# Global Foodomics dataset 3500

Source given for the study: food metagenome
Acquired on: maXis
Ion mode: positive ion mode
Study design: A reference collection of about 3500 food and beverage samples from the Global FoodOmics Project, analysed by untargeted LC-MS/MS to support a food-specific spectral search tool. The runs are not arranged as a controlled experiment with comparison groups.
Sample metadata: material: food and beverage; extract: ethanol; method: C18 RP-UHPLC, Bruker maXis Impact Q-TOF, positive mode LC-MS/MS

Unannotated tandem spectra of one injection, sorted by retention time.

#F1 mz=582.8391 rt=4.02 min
438.2974/142
341.1430/141
325.2169/91
230.1081/1000
226.1496/280
216.0917/91
213.0812/117
201.1202/188
197.1255/107
173.1238/438
133.0593/94
129.0991/120
116.0677/528
70.0647/163

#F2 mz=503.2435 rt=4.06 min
403.1896/151
346.1668/98
261.1172/154
245.1212/170
233.1223/192
231.1096/153
230.1077/1000
217.1277/233
213.0817/272
183.1440/118
136.0717/233
133.0581/134
120.0771/109
70.0640/265

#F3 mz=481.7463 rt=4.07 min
421.2427/388
326.1631/417
324.1731/433
305.1546/412
230.1330/361
227.0975/1000
217.1278/714
199.1045/538
175.1145/436
169.0941/689
141.0987/815
120.0772/742
116.0680/417
70.0638/426

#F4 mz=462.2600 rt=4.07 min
451.2537/216
437.2383/217
434.2320/327
419.2309/220
406.2209/381
405.7199/780
402.2038/270
261.1172/509
239.1443/366
235.1389/481
233.1229/940
136.0719/1000
86.0944/381
70.0641/281

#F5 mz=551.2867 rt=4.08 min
524.7736/71
524.2741/149
509.7693/150
509.2678/213
395.1961/70
381.7003/69
381.1998/120
321.6643/85
307.6692/59
297.1489/73
230.1513/124
229.1494/1000
205.0919/65
70.0639/107

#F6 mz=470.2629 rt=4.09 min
467.2612/183
439.2668/139
410.2412/271
393.2139/98
382.2470/117
342.6964/109
342.1952/216
254.1449/100
240.1514/87
230.1518/151
229.1488/1000
155.0776/469
127.0831/304
70.0638/260

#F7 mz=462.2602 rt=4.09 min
437.2370/217
434.2313/322
406.2220/284
405.7183/482
402.2035/230
295.1591/209
275.1440/214
261.1173/417
239.1438/358
235.1383/473
233.1222/901
136.0720/1000
86.0951/361
70.0643/264

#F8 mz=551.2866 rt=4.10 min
533.7758/86
524.7755/116
524.2692/141
509.7685/170
509.2646/185
405.7202/141
395.1963/91
381.1992/83
297.1500/102
230.1522/149
229.1485/1000
205.0905/82
183.1449/77
70.0639/103

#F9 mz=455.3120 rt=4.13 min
230.1518/141
229.1496/1000
199.1752/119
86.0951/121
70.0632/87

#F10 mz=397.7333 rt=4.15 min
341.1554/210
340.1541/1000
339.1940/251
312.1595/194
295.1341/167
243.1042/264
226.1134/890
226.0764/177
211.1395/208
198.1188/285
183.1455/224
116.0675/837
86.0944/389
70.0638/228

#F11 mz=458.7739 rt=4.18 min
421.2697/160
308.1890/236
252.1496/122
251.1445/1000
246.1403/133
224.1520/210
223.1500/869
212.1442/116
211.1393/775
183.1445/542
178.1296/324
147.0723/826
130.0462/793
110.0691/460

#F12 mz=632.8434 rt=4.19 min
632.8433/311
421.2368/292
393.2386/537
326.1647/398
308.1537/371
280.1582/868
227.0981/608
209.0876/1000
199.1026/807
197.1232/472
181.0933/671
169.1300/696
155.0775/317
116.0678/527

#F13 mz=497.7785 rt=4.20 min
451.2562/195
437.2407/182
434.2323/194
406.2207/322
405.7212/437
402.2029/195
261.1173/498
239.1443/237
235.1394/340
233.1231/898
157.1301/1000
136.0727/919
86.0946/409
70.0636/255

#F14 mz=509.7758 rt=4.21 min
435.2619/662
358.1272/318
357.1656/319
322.1816/738
305.1522/460
253.1616/307
244.0873/1000
228.1291/594
226.0765/282
211.1048/561
200.1345/604
183.1085/996
141.0988/307
86.0941/853

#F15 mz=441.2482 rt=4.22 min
425.2422/141
408.2206/79
341.1585/135
340.1530/1000
312.1582/89
243.1022/151
227.1185/84
226.1127/638
198.1177/234
173.1245/535
116.0684/327
115.0844/145
86.0949/315
70.0640/78

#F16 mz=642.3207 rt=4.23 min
619.3033/419
372.1682/240
354.1586/213
269.1180/345
260.1551/380
243.1281/1000
242.1443/773
240.0935/332
197.1237/301
136.0722/524
132.0991/318
129.0627/223
102.0527/255
86.0946/355

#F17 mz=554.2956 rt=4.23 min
500.2630/262
471.2579/202
470.2547/695
359.1890/567
341.1779/307
339.1628/307
323.1875/249
312.1727/206
311.1684/1000
282.1271/307
264.1174/937
212.1230/347
198.0880/209
120.0781/177

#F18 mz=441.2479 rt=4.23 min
425.2429/138
341.1506/179
340.1541/1000
312.1593/153
296.8011/147
243.1027/151
226.1125/837
198.1206/201
173.1242/702
136.0743/133
116.0682/349
115.0836/149
86.0947/378
70.0643/120

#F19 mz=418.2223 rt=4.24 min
334.1678/95
243.1281/186
242.1477/53
221.0887/47
197.1222/159
193.0922/120
171.1073/68
137.0772/102
136.0724/1000
132.0994/134
119.0466/53
102.0528/51
86.0948/178
84.0430/110

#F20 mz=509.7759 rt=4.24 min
507.2813/1000
361.2176/291
360.2173/824
342.2020/118
314.2100/71
305.1522/292
186.1076/198
175.1145/113
159.1191/131
158.1143/547
158.0945/135
115.0818/81
112.0852/103
86.0956/95

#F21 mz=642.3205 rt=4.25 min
619.3041/423
613.8193/756
613.3185/872
598.8129/556
598.3141/1000
293.1801/689
263.1693/883
243.1286/848
242.1451/574
216.1185/755
198.1073/383
180.0983/399
150.0877/355
136.0723/456

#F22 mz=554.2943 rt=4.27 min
500.2638/477
482.2549/325
470.2536/688
387.1845/240
359.1900/907
341.1799/313
339.1622/350
323.1873/316
311.1673/882
264.1179/1000
233.1587/324
230.1107/519
212.1235/415
120.0782/247

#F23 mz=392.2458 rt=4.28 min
245.1798/64
233.1598/261
121.0810/88
120.0778/1000
86.0947/154

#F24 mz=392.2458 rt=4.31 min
245.1796/47
233.1594/165
136.0723/78
121.0810/96
120.0778/1000
86.0947/177

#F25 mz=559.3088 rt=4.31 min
548.3426/151
435.2603/211
358.1261/225
322.1820/231
305.1547/169
244.0874/468
228.1297/264
216.0924/169
213.1551/299
200.1340/139
186.1634/120
185.1604/1000
86.0945/337
72.0800/151

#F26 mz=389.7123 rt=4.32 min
249.1535/81
245.1805/48
233.1592/160
136.0728/161
132.0984/44
121.0802/48
120.0777/1000
86.0952/184

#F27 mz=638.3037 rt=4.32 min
638.3043/692
491.2392/419
473.2290/410
445.2349/242
375.1663/222
374.1630/924
326.1639/498
265.1488/158
245.1228/536
227.0976/1000
217.1286/424
201.1187/141
199.1031/289
120.0780/216

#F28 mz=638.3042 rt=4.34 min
638.3041/531
491.2393/361
473.2286/339
445.2344/213
375.1660/193
374.1628/810
326.1638/429
265.1482/142
245.1227/509
227.0975/1000
217.1288/401
199.1031/290
166.0826/145
120.0777/233

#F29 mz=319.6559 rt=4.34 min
245.1236/81
227.0995/112
217.1272/109
199.1024/102
183.1091/52
166.0819/60
121.0806/89
120.0776/1000
103.0516/78
70.0644/65

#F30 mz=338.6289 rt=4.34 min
319.0883/52
301.0604/47
283.0498/107
277.1192/77
265.0439/55
206.0383/43
188.0328/44
186.0006/59
167.9957/50
139.9996/45
121.0826/96
120.0782/1000
103.0516/115
93.0688/58

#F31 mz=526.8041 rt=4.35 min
442.2498/96
410.2364/137
336.1948/95
313.6825/114
240.1532/99
230.1522/188
229.1492/1000
183.1448/166
171.1064/106
169.1308/182
155.0791/114
120.0773/104
86.0958/108
70.0635/135

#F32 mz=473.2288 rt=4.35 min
281.1890/117
227.0977/111
217.1297/110
211.1397/149
205.0897/176
189.0696/117
188.0654/1000
186.1206/288
183.1457/160
159.0878/199
146.0567/212
144.0807/93
129.1001/197
120.0777/99

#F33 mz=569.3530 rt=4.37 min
342.2291/78
341.2108/132
230.1525/108
229.1490/770
228.1289/549
201.1372/108
200.1348/1000
183.1084/72
155.1141/66
86.0944/48

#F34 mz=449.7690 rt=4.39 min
313.6852/281
313.1921/599
296.1673/302
265.1600/1000
256.1717/475
245.1103/417
239.1437/826
219.1445/371
217.1303/334
192.1282/288
183.1460/449
120.0776/521
86.0945/297
70.0639/663

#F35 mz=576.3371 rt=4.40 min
441.7573/78
410.2416/85
393.2173/58
342.1936/62
270.1767/58
230.1522/158
229.1492/1000
213.1550/202
186.1637/76
185.1607/553
155.0772/139
86.0947/140
72.0797/62
70.0638/57

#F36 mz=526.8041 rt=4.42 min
467.2628/286
410.2419/361
405.2182/541
404.7175/1000
391.2231/394
390.7203/729
356.1921/273
342.6967/335
342.1951/687
211.1394/256
183.1447/708
155.0777/460
127.0837/234
70.0642/289

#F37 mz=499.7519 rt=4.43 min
469.2326/122
334.1696/439
277.1491/300
249.1546/479
243.1279/312
242.1443/171
221.0872/113
197.1237/199
193.0927/138
137.0753/117
136.0720/1000
132.0986/150
86.0945/184
84.0425/107

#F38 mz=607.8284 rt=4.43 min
581.3132/383
580.8123/518
566.3108/432
565.8082/401
563.3087/360
419.2069/521
410.2011/449
396.2029/384
395.6973/379
395.1945/683
381.2011/413
342.2305/686
211.1386/511
183.1452/1000

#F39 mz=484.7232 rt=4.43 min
442.1856/281
394.1704/148
313.1328/136
295.1222/182
285.1371/134
267.1284/696
249.1171/231
247.1021/138
227.0976/241
219.1062/283
188.0856/331
170.0790/136
166.0824/559
120.0779/1000

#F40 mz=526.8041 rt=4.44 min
467.2615/402
410.2411/475
405.2192/585
404.7176/1000
391.2225/414
390.7209/753
356.1919/280
342.6976/400
342.1954/816
211.1392/272
183.1449/814
155.0778/593
127.0835/361
70.0641/384

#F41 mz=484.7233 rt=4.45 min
460.1958/164
442.1880/312
394.1685/135
295.1227/304
277.1110/126
267.1280/750
249.1170/356
245.1241/162
227.0952/193
219.1078/269
188.0884/290
170.0766/153
166.0826/609
120.0784/1000

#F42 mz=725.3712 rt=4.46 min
463.2441/85
427.1945/73
426.1929/252
301.1887/106
300.1851/559
264.1361/151
263.1329/1000
261.1164/43
255.1648/49
235.1388/44
202.1231/75
201.1189/593
173.1243/163
136.0725/93

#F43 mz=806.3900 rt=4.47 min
806.3901/1000
641.3138/205
638.3029/113
542.2484/118
492.2418/211
491.2385/736
473.2282/84
326.1637/350
316.1582/119
265.1487/95
227.0972/419
199.1030/88
169.0930/205
141.0987/110

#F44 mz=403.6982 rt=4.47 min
316.1573/115
298.1482/204
270.1525/49
245.1220/178
227.0974/293
217.1281/237
199.1038/205
169.0931/357
166.0824/276
141.0989/304
121.0810/101
120.0777/1000
103.0519/49
70.0639/77

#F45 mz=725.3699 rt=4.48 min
463.2452/76
427.2013/56
426.1929/231
301.1868/105
300.1852/521
264.1369/118
263.1335/1000
261.1166/45
235.1366/50
233.1238/40
202.1184/59
201.1190/631
173.1255/193
136.0730/60

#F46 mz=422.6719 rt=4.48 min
422.6713/224
387.1533/120
349.1381/264
344.1180/68
326.1360/72
286.1098/238
277.1048/224
244.0912/101
230.0940/94
221.0883/178
166.0837/145
121.0811/86
120.0778/1000
103.0514/83

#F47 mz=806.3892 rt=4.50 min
806.3887/1000
641.3140/217
638.3027/129
542.2483/141
492.2415/229
491.2384/854
473.2281/102
326.1633/442
316.1581/140
265.1484/114
227.0971/534
199.1030/115
169.0931/250
141.0986/137

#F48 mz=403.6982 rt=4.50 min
316.1578/78
298.1473/162
270.1531/49
245.1228/160
227.0969/253
217.1283/207
199.1030/185
169.0928/339
166.0821/225
141.0985/292
121.0807/97
120.0776/1000
72.0796/48
70.0638/69

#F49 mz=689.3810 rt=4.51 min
689.3802/331
421.2343/108
393.2386/202
326.1631/169
308.1532/139
280.1587/300
230.1520/137
229.1491/1000
227.0971/180
209.0872/281
199.1026/247
197.1234/142
181.0928/157
169.1292/192

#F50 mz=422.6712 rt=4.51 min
422.6706/219
349.1389/292
326.1374/96
286.1089/177
277.1052/219
253.0961/85
250.0891/117
244.0892/165
230.0928/133
221.0876/243
166.0836/100
121.0807/104
120.0775/1000
103.0507/99

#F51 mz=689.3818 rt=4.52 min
689.3815/247
421.2349/98
393.2389/169
326.1639/152
308.1536/142
280.1589/273
230.1523/130
229.1493/1000
227.0974/191
209.0871/296
199.1032/266
197.1236/144
181.0930/170
169.1294/210

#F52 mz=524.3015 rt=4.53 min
514.3567/71
401.2776/85
371.1852/63
288.1964/82
277.1476/64
271.1702/78
258.1024/103
250.1574/50
249.1544/307
240.0925/47
137.0748/110
136.0723/1000
129.0625/44
86.0946/94

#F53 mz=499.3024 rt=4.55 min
413.2191/267
328.1851/377
327.6847/944
313.6855/505
313.1909/450
296.1653/474
265.1613/1000
256.1697/286
240.1523/285
239.1468/908
231.1658/804
183.1459/596
118.0831/304
86.0950/711

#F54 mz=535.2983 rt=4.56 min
493.2343/155
471.2113/192
340.1536/150
297.1366/218
279.1273/191
249.1191/174
245.1232/236
230.1372/164
229.1493/1000
227.0974/307
217.1286/204
216.1183/156
166.0817/271
120.0778/341

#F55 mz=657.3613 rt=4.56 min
630.3464/425
515.2681/370
467.7311/421
443.7209/439
419.7083/389
419.2085/587
410.2034/544
396.2052/341
395.6967/446
395.1976/642
231.1645/1000
211.1378/383
183.1455/408
86.0945/333

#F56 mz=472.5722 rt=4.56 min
463.1834/59
417.7080/70
417.2071/384
416.7068/1000
407.7050/100
360.6655/102
360.1658/273
345.1761/71
302.1436/156
255.1006/175
246.0940/177
241.1022/94
229.1488/83
86.0942/87

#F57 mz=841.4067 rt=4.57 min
837.9525/272
789.3953/354
734.3599/520
669.3176/282
604.7930/257
389.1931/290
292.1226/411
260.1557/304
243.1322/275
242.1429/874
240.0916/824
229.1512/270
187.1028/1000
136.0745/653

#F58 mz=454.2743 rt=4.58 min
425.2404/260
408.2156/150
341.1562/173
340.1550/860
339.1941/152
243.1044/171
230.1507/151
229.1499/1000
226.1129/577
211.1387/120
198.1195/131
183.1460/194
86.0951/157
70.0647/171

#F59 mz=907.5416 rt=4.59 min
907.5413/1000
680.4017/262
679.3989/650
662.3734/81
651.4047/127
567.3201/181
566.3172/589
549.2902/68
539.3243/64
538.3219/220
454.2376/105
453.2361/446
425.2420/70
340.1545/126

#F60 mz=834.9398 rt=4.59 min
834.9393/585
625.3613/231
624.8644/297
422.1644/167
421.1626/598
293.1271/149
292.1228/1000
275.0960/190
258.1026/201
229.1499/719
197.1253/249
181.0936/459
169.1292/214
136.0720/774
